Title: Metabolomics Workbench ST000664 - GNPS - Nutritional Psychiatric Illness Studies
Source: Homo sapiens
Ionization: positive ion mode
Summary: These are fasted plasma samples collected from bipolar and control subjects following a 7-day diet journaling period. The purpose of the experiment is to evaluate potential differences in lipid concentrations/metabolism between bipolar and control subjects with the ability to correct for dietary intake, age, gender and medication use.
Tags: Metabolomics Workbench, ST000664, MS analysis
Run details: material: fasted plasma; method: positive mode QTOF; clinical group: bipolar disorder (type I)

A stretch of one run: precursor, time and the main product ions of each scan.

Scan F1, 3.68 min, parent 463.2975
Peak m/z | I
--- | ---
104.9928 | 13
167.0655 | 3
195.0341 | 6
329.2405 | 7
329.2509 | 3
381.2979 | 100
403.2802 | 30
403.3695 | 3
445.3781 | 7
463.3011 | 27

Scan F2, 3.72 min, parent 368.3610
Peak m/z | I
--- | ---
57.0766 | 8
59.0625 | 100
149.0217 | 42
149.1342 | 18
221.0921 | 5
333.2024 | 7
333.2307 | 60
333.2694 | 13
351.2276 | 7
368.3637 | 7

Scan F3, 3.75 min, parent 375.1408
Peak m/z | I
--- | ---
107.0880 | 4
123.1243 | 4
165.1575 | 5
263.2375 | 12
314.9918 | 32
341.3039 | 100
358.2733 | 27
358.3121 | 20

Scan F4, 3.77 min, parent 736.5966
Peak m/z | I
--- | ---
341.3051 | 35
342.3086 | 48
343.3122 | 29
359.3166 | 49
360.3195 | 76
361.3220 | 50
377.3459 | 45
378.2899 | 100
378.3483 | 30
557.4432 | 98

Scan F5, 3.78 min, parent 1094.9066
Peak m/z | I
--- | ---
359.3137 | 3
360.3177 | 3
376.3421 | 6
377.3414 | 3
378.2905 | 21
557.4437 | 100
557.9470 | 5
736.5970 | 33
737.1009 | 3
915.7525 | 7

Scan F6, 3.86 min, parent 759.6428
Peak m/z | I
--- | ---
184.0732 | 42
185.0776 | 5
371.0590 | 3
383.3337 | 6
400.0658 | 2
401.1938 | 100
401.3426 | 83
667.5084 | 5
685.5123 | 3

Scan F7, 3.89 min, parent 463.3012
Peak m/z | I
--- | ---
104.9929 | 7
329.2435 | 6
381.2957 | 100
403.2807 | 17
463.3004 | 25

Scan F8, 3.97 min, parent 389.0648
Peak m/z | I
--- | ---
116.9685 | 27
134.9792 | 4
195.0361 | 100
329.0084 | 2
371.0532 | 23
389.0654 | 9

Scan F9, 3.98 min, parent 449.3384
Peak m/z | I
--- | ---
59.0625 | 100
116.9661 | 2
195.0386 | 8
254.9992 | 4
381.2949 | 7
414.3279 | 5
449.3377 | 96

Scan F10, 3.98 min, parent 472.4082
Peak m/z | I
--- | ---
59.0623 | 58
206.0010 | 5
338.1988 | 22
341.3195 | 9
356.2222 | 10
391.3965 | 10
413.2619 | 5
437.3968 | 5
454.2521 | 3
472.4135 | 100

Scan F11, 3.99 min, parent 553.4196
Peak m/z | I
--- | ---
59.0620 | 17
116.9677 | 7
195.0363 | 100
359.3709 | 4
449.0123 | 4
489.4686 | 4
493.2740 | 4
535.4667 | 4
535.4894 | 6
553.4190 | 90

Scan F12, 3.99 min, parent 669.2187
Peak m/z | I
--- | ---
59.0619 | 27
195.0353 | 8
311.1486 | 2
366.0341 | 2
441.9954 | 3
546.1927 | 3
565.3049 | 2
609.1776 | 3
609.2839 | 6
669.2195 | 100

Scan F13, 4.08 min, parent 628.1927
Peak m/z | I
--- | ---
223.0650 | 24
266.9984 | 19
281.0522 | 19
297.0826 | 10
341.0173 | 16
355.0701 | 92
371.1021 | 100
429.0876 | 19
445.1171 | 27
628.1921 | 59

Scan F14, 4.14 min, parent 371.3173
Peak m/z | I
--- | ---
59.0626 | 100
116.9684 | 54
129.0541 | 20
184.8531 | 24
195.0355 | 93
268.2657 | 47
268.9530 | 20
326.3493 | 40
329.0064 | 22
354.3395 | 21

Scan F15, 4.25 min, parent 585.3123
Peak m/z | I
--- | ---
116.9674 | 8
195.0363 | 100
372.2320 | 5
423.3088 | 3
585.3148 | 18

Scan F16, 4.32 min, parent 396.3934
Peak m/z | I
--- | ---
59.0625 | 83
71.0865 | 6
101.0612 | 11
113.1344 | 7
149.0230 | 100
249.0794 | 8
261.1510 | 15
379.2126 | 23
379.3046 | 5
396.3885 | 32

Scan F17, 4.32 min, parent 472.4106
Peak m/z | I
--- | ---
59.0628 | 100
341.3061 | 15
351.2544 | 15
352.2572 | 28
352.2708 | 15
412.2398 | 22
413.2749 | 44
437.3582 | 23
455.2605 | 35
472.4099 | 75

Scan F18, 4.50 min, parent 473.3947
Peak m/z | I
--- | ---
59.0625 | 100
116.9641 | 8
195.0356 | 38
237.0855 | 15
279.0861 | 15
279.1013 | 7
390.9637 | 9
413.0505 | 8
413.2628 | 8
473.3944 | 88

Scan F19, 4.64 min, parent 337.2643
Peak m/z | I
--- | ---
59.0628 | 32
93.0700 | 4
161.0993 | 6
201.0435 | 26
216.9538 | 7
277.0312 | 17
279.0927 | 100

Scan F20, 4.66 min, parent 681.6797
Peak m/z | I
--- | ---
344.3492 | 100
664.4540 | 2
681.6812 | 25

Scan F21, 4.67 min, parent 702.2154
Peak m/z | I
--- | ---
223.0611 | 13
266.9993 | 10
281.0540 | 21
341.0147 | 26
355.0695 | 58
371.1013 | 61
429.0893 | 39
445.1190 | 37
667.1688 | 11
702.2123 | 100

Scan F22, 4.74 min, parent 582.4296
Peak m/z | I
--- | ---
129.0555 | 10
147.0626 | 7
195.0372 | 11
267.2618 | 6
283.2678 | 4
413.3250 | 100
431.3351 | 82
522.2894 | 6
547.3976 | 14
565.4105 | 75

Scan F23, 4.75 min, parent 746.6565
Peak m/z | I
--- | ---
125.1059 | 2
360.3241 | 41
409.3274 | 100

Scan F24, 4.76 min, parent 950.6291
Peak m/z | I
--- | ---
259.1677 | 18
621.3081 | 7
691.3478 | 5
709.3632 | 13
747.4095 | 6
765.4250 | 12
803.4733 | 7
821.4858 | 11
915.5948 | 6
950.6308 | 100

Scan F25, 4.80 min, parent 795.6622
Peak m/z | I
--- | ---
184.0755 | 20
409.3301 | 100
612.4875 | 7
621.3073 | 12
639.3466 | 11
654.5710 | 7
735.2438 | 14
735.2677 | 12
778.5349 | 7
795.6575 | 14

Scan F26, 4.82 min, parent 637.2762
Peak m/z | I
--- | ---
337.0264 | 14
393.0903 | 12
453.1176 | 8
469.1050 | 4
509.1884 | 24
523.9573 | 4
525.1783 | 32
565.2495 | 16
581.2422 | 100
621.3107 | 82

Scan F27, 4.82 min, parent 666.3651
Peak m/z | I
--- | ---
335.1771 | 2
433.1541 | 2
453.1225 | 3
509.1839 | 12
565.2471 | 8
621.3091 | 98
666.3671 | 100

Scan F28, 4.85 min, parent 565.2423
Peak m/z | I
--- | ---
223.0527 | 17
271.2073 | 5
279.1147 | 10
335.1773 | 8
397.0575 | 4
413.3275 | 4
431.3360 | 6
453.1218 | 17
509.1862 | 71
565.2490 | 100

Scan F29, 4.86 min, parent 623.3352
Peak m/z | I
--- | ---
223.0511 | 12
224.0542 | 11
280.1174 | 11
336.1816 | 12
454.1274 | 17
455.1291 | 18
510.1866 | 53
511.1924 | 100
566.2496 | 20
567.2549 | 72

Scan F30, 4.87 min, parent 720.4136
Peak m/z | I
--- | ---
83.0870 | 1
100.1129 | 10
184.0738 | 6
185.0755 | 1
509.1872 | 1
621.3124 | 7
720.4149 | 100

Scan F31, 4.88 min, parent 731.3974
Peak m/z | I
--- | ---
111.0924 | 60
184.0738 | 13
643.2858 | 4
643.3144 | 1
731.3918 | 100

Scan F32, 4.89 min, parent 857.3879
Peak m/z | I
--- | ---
116.9667 | 3
195.0368 | 21
237.0831 | 100
857.3888 | 53

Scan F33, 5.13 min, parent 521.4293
Peak m/z | I
--- | ---
59.0624 | 34
116.9671 | 3
195.0369 | 5
445.3681 | 1
447.2540 | 2
461.3015 | 2
503.4165 | 5
503.4308 | 1
504.3177 | 3
521.4293 | 100

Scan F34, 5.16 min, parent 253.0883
Peak m/z | I
--- | ---
59.0632 | 47
88.9373 | 2
114.9529 | 2
116.9683 | 73
134.9797 | 6
152.9909 | 3
195.0367 | 100

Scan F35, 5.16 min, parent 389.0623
Peak m/z | I
--- | ---
116.9687 | 28
134.9797 | 3
195.0361 | 100
371.0551 | 21
389.0676 | 6

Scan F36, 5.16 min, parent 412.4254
Peak m/z | I
--- | ---
59.0627 | 100
217.0182 | 67
218.0242 | 23
292.9950 | 16
293.0109 | 49
352.0416 | 40
367.3789 | 71
395.2354 | 19
395.3644 | 19
395.3963 | 50

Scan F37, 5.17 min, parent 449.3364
Peak m/z | I
--- | ---
59.0624 | 100
195.0286 | 5
431.3883 | 3
431.4176 | 8
449.3354 | 49

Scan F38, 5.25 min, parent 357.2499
Peak m/z | I
--- | ---
118.9195 | 7
162.9457 | 17
222.0246 | 3
236.2312 | 4
236.2454 | 3
264.2688 | 5
284.2573 | 3
284.2757 | 5
348.2464 | 29
357.2502 | 100

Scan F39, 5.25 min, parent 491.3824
Peak m/z | I
--- | ---
59.0625 | 100
118.0371 | 3
456.3517 | 34

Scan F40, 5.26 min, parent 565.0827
Peak m/z | I
--- | ---
116.9686 | 3
195.0350 | 27
268.9507 | 4
310.9976 | 6
329.0079 | 11
353.0444 | 2
371.0540 | 100
565.0792 | 9

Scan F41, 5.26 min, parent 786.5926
Peak m/z | I
--- | ---
125.0005 | 1
184.0730 | 21
313.2645 | 1
592.5049 | 1
697.5223 | 4
728.5196 | 24
751.5762 | 1
768.5817 | 1
784.0950 | 1
786.5957 | 100

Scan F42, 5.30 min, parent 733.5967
Peak m/z | I
--- | ---
184.0739 | 50
675.5440 | 100
733.5870 | 75

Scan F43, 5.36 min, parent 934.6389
Peak m/z | I
--- | ---
471.2372 | 8
527.3005 | 14
581.2372 | 9
637.3000 | 13
675.3528 | 8
693.3624 | 18
731.4150 | 12
749.4260 | 29
805.4862 | 10
934.6395 | 100

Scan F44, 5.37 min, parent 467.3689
Peak m/z | I
--- | ---
217.0155 | 1
363.2919 | 1
381.2957 | 12
435.3459 | 13
467.3711 | 100

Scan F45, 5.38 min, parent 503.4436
Peak m/z | I
--- | ---
59.0624 | 67
163.1131 | 2
165.0892 | 3
195.0350 | 4
309.1425 | 3
406.3531 | 3
407.3209 | 3
429.3545 | 3
429.3751 | 12
503.4410 | 100

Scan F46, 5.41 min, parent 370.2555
Peak m/z | I
--- | ---
118.9194 | 4
136.9305 | 3
162.9483 | 22
180.9531 | 5
222.0227 | 4
240.0299 | 7
262.2520 | 19
360.0818 | 2
361.2506 | 25
370.2563 | 100

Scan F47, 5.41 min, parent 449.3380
Peak m/z | I
--- | ---
59.0618 | 100
116.9680 | 5
149.0221 | 4
271.1272 | 18
419.2431 | 35
419.7414 | 15
432.3831 | 9
449.3343 | 59

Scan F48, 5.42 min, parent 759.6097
Peak m/z | I
--- | ---
184.0734 | 28
701.5600 | 100

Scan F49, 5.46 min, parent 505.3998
Peak m/z | I
--- | ---
59.0626 | 64
165.0924 | 4
177.0916 | 3
195.0331 | 6
403.3602 | 5
427.3456 | 4
429.3717 | 3
445.3665 | 15
463.3720 | 9
505.3950 | 100

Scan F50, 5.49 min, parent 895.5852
Peak m/z | I
--- | ---
184.0731 | 18
701.5583 | 100
723.5439 | 2
895.5803 | 29

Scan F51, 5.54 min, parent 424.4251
Peak m/z | I
--- | ---
59.0625 | 100
89.0607 | 2
239.1458 | 11
364.2625 | 11
407.3326 | 4
424.4252 | 50

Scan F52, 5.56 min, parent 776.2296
Peak m/z | I
--- | ---
184.0729 | 13
281.0515 | 12
341.0157 | 13
355.0699 | 40
371.1017 | 37
429.0902 | 23
445.1202 | 20
503.1068 | 15
741.1982 | 14
776.2281 | 100

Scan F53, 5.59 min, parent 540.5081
Peak m/z | I
--- | ---
59.0620 | 48
85.1021 | 3
89.0595 | 20
133.0850 | 34
195.0307 | 17
221.1356 | 13
283.0509 | 10
327.2008 | 100
523.4194 | 68
540.5089 | 70

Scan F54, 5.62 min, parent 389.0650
Peak m/z | I
--- | ---
116.9677 | 27
134.9784 | 4
195.0360 | 100
371.0544 | 20
389.0662 | 6

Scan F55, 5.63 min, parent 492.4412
Peak m/z | I
--- | ---
251.0480 | 11
307.1075 | 26
313.2734 | 100
363.1739 | 47
419.2310 | 42
429.3706 | 59
447.3540 | 14
447.3740 | 7
475.2939 | 69
492.4356 | 57

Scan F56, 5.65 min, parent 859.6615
Peak m/z | I
--- | ---
184.0740 | 10
283.0179 | 5
413.2603 | 4
469.3715 | 1
599.5085 | 1
625.5104 | 3
777.5148 | 2
799.5261 | 2
841.6399 | 2
859.6620 | 100

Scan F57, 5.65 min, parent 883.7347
Peak m/z | I
--- | ---
184.0740 | 17
437.3616 | 22
469.3631 | 75
689.5580 | 100
883.7310 | 14

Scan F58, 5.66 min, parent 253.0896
Peak m/z | I
--- | ---
59.0632 | 39
88.9364 | 3
114.9543 | 2
116.9683 | 63
134.9787 | 5
152.9884 | 2
195.0373 | 100
253.0923 | 9

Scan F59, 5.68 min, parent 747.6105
Peak m/z | I
--- | ---
184.0712 | 52
465.3394 | 3
689.5575 | 100
729.6069 | 3

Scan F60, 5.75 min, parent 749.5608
Peak m/z | I
--- | ---
184.0729 | 3
185.0724 | 1
371.0525 | 1
450.2980 | 1
502.3288 | 1
566.4915 | 16
690.4816 | 18
691.5788 | 3
730.5310 | 1
749.5526 | 100

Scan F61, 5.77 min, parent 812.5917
Peak m/z | I
--- | ---
184.0738 | 14
627.5346 | 2
754.5387 | 100
812.5850 | 34

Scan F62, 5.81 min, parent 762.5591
Peak m/z | I
--- | ---
184.0729 | 25
577.5117 | 6
621.4862 | 100
621.5414 | 2
704.5214 | 8
704.5745 | 6
760.0870 | 2

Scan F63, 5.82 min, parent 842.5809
Peak m/z | I
--- | ---
59.0627 | 3
184.0718 | 3
516.3017 | 3
565.5165 | 13
730.5319 | 1
783.4267 | 3
783.5741 | 2
784.5769 | 18
802.5175 | 1
842.5737 | 100

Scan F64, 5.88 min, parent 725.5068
Peak m/z | I
--- | ---
59.0626 | 3
195.0373 | 3
542.4897 | 55
666.4791 | 100
723.2748 | 3

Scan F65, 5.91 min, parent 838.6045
Peak m/z | I
--- | ---
184.0737 | 12
780.5540 | 100
838.6064 | 16

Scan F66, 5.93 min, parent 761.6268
Peak m/z | I
--- | ---
184.0737 | 30
703.5745 | 100
761.6276 | 13

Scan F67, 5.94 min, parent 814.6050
Peak m/z | I
--- | ---
184.0736 | 13
756.5540 | 100
814.6053 | 17

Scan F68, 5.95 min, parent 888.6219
Peak m/z | I
--- | ---
184.0737 | 11
628.5397 | 8
830.5702 | 100
888.6190 | 22

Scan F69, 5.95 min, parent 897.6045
Peak m/z | I
--- | ---
184.0735 | 19
703.5748 | 100
897.6056 | 18

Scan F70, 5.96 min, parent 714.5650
Peak m/z | I
--- | ---
184.0737 | 32
502.4888 | 2
542.4914 | 24
573.4843 | 13
666.4848 | 40
667.4950 | 2
703.5758 | 100
704.5641 | 2

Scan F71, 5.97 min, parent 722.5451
Peak m/z | I
--- | ---
184.0758 | 2
280.2661 | 2
462.7964 | 2
502.5000 | 7
520.5086 | 7
682.4413 | 3
693.0126 | 4
693.5215 | 1
720.2313 | 1
722.5477 | 100

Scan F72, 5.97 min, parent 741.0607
Peak m/z | I
--- | ---
184.0750 | 40
542.4910 | 16
595.4731 | 10
666.4817 | 25
682.4544 | 19
703.5784 | 66
719.4521 | 10
719.4882 | 6
725.5577 | 100
726.5500 | 5

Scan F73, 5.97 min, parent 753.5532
Peak m/z | I
--- | ---
184.0744 | 100
542.4882 | 13
619.4754 | 11
620.4699 | 14
666.4905 | 18
667.4832 | 15
703.5757 | 52
704.5778 | 48
725.5535 | 81
726.5610 | 52

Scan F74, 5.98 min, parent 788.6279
Peak m/z | I
--- | ---
184.0739 | 23
603.5327 | 4
647.5007 | 5
730.5358 | 21
770.6084 | 1
780.5535 | 2
786.0897 | 1
788.6254 | 100

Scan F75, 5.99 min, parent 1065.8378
Peak m/z | I
--- | ---
184.0737 | 14
542.4929 | 4
666.4775 | 10
703.5731 | 100
704.5806 | 6
725.5530 | 60
806.5897 | 2
1065.8469 | 28

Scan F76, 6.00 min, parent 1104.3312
Peak m/z | I
--- | ---
184.0758 | 14
666.4819 | 18
667.4803 | 4
703.5726 | 96
704.5731 | 6
725.5599 | 100
726.5621 | 22
780.5581 | 20
802.5309 | 19
1104.3375 | 54

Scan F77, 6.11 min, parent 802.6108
Peak m/z | I
--- | ---
184.0737 | 16
619.4664 | 16
743.4606 | 18
744.5536 | 100

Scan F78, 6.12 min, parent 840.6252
Peak m/z | I
--- | ---
184.0741 | 12
782.5679 | 100
840.6161 | 20

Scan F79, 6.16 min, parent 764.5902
Peak m/z | I
--- | ---
184.0735 | 32
623.5019 | 36
706.5367 | 100

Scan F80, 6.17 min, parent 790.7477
Peak m/z | I
--- | ---
184.0735 | 36
369.3521 | 100
404.3891 | 41
607.4689 | 18
649.5161 | 5
731.4617 | 19
732.5527 | 92
751.5696 | 3
752.5729 | 3
782.5659 | 6

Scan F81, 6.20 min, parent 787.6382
Peak m/z | I
--- | ---
184.0738 | 41
185.0742 | 3
668.5033 | 2
727.5618 | 6
727.5845 | 4
729.5885 | 100
767.5286 | 4
768.5298 | 2

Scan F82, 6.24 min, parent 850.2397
Peak m/z | I
--- | ---
184.0736 | 7
281.0516 | 6
341.0157 | 8
355.0697 | 38
371.1011 | 24
429.0914 | 14
445.1213 | 18
806.5689 | 5
815.2114 | 20
850.2473 | 100

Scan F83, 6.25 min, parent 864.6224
Peak m/z | I
--- | ---
184.0739 | 11
806.5654 | 100
864.6195 | 12

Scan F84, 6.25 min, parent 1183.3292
Peak m/z | I
--- | ---
184.0731 | 14
717.5912 | 11
718.5889 | 15
732.5568 | 25
754.5352 | 34
769.4786 | 7
806.5694 | 82
807.5678 | 16
828.5504 | 100
1183.3390 | 45

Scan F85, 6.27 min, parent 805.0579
Peak m/z | I
--- | ---
184.0727 | 100
621.4828 | 32
622.4904 | 15
745.4874 | 19
746.4781 | 17
782.5715 | 11
783.5700 | 55
784.5719 | 54
785.5823 | 23
786.5858 | 12

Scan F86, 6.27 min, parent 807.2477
Peak m/z | I
--- | ---
86.0977 | 4
125.0000 | 8
184.0732 | 100
185.0758 | 27
496.3394 | 2
804.9798 | 11

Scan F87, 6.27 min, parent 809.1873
Peak m/z | I
--- | ---
125.0000 | 3
184.0736 | 100
185.0762 | 25
186.0776 | 12
794.5683 | 3
806.5688 | 4

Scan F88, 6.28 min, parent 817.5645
Peak m/z | I
--- | ---
184.0731 | 46
185.0756 | 5
645.4829 | 17
759.5685 | 68
769.4753 | 17
806.5693 | 100
807.5714 | 16
808.5795 | 16
809.5818 | 15
810.5909 | 7

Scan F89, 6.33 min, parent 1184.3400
Peak m/z | I
--- | ---
184.0731 | 13
745.4739 | 8
758.5674 | 8
780.5522 | 11
782.5682 | 87
783.5698 | 8
804.5492 | 100
805.5504 | 12
828.5582 | 10
1184.3417 | 30

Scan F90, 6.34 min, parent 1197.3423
Peak m/z | I
--- | ---
782.5706 | 79
783.5714 | 28
804.5516 | 42
805.5488 | 44
806.5627 | 100
828.5593 | 22
829.5463 | 33
830.5605 | 11
854.5757 | 14
1197.3319 | 39

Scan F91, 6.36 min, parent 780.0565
Peak m/z | I
--- | ---
184.0732 | 49
185.0762 | 7
597.4847 | 5
721.4757 | 7
758.5679 | 68
759.5713 | 100
760.5743 | 49

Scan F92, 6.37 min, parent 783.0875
Peak m/z | I
--- | ---
86.0976 | 3
125.0002 | 7
184.0731 | 100
185.0760 | 12
496.3395 | 2
780.0545 | 3
781.0530 | 3

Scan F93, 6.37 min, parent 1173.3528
Peak m/z | I
--- | ---
184.0732 | 11
758.5660 | 29
780.5503 | 11
781.5511 | 8
782.5663 | 100
783.5732 | 15
804.5472 | 10
805.5504 | 11
806.5663 | 29
1173.3401 | 12

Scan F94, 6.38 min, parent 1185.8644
Peak m/z | I
--- | ---
184.0715 | 21
758.5715 | 31
782.5671 | 100
783.5803 | 53
804.5406 | 13
806.5679 | 49
807.5684 | 25
808.5839 | 16
830.5721 | 14
1185.8536 | 26

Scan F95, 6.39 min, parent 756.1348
Peak m/z | I
--- | ---
124.9982 | 2
184.0729 | 100
185.0788 | 6
733.5470 | 3
754.5276 | 2

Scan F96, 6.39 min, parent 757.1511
Peak m/z | I
--- | ---
125.0023 | 3
184.0732 | 100
185.0749 | 12
186.0776 | 2
732.5649 | 8
733.5563 | 7
755.5068 | 3
755.5554 | 2

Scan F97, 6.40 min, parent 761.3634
Peak m/z | I
--- | ---
124.9997 | 3
184.0732 | 100
185.0762 | 44
186.0777 | 32
187.0810 | 4
759.1325 | 5

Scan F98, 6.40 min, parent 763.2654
Peak m/z | I
--- | ---
184.0737 | 100
185.0770 | 67
186.0772 | 61
187.0807 | 25
188.0788 | 10
759.5662 | 10
761.1599 | 11
761.5554 | 7
761.5818 | 8
761.6271 | 6

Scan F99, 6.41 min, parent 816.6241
Peak m/z | I
--- | ---
184.0733 | 14
758.5673 | 100
816.6198 | 15

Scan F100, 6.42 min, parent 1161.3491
Peak m/z | I
--- | ---
184.0733 | 11
758.5682 | 80
759.5713 | 12
780.5491 | 11
781.5556 | 9
782.5676 | 100
783.5709 | 11
805.5546 | 6
806.5668 | 14
1161.3380 | 9
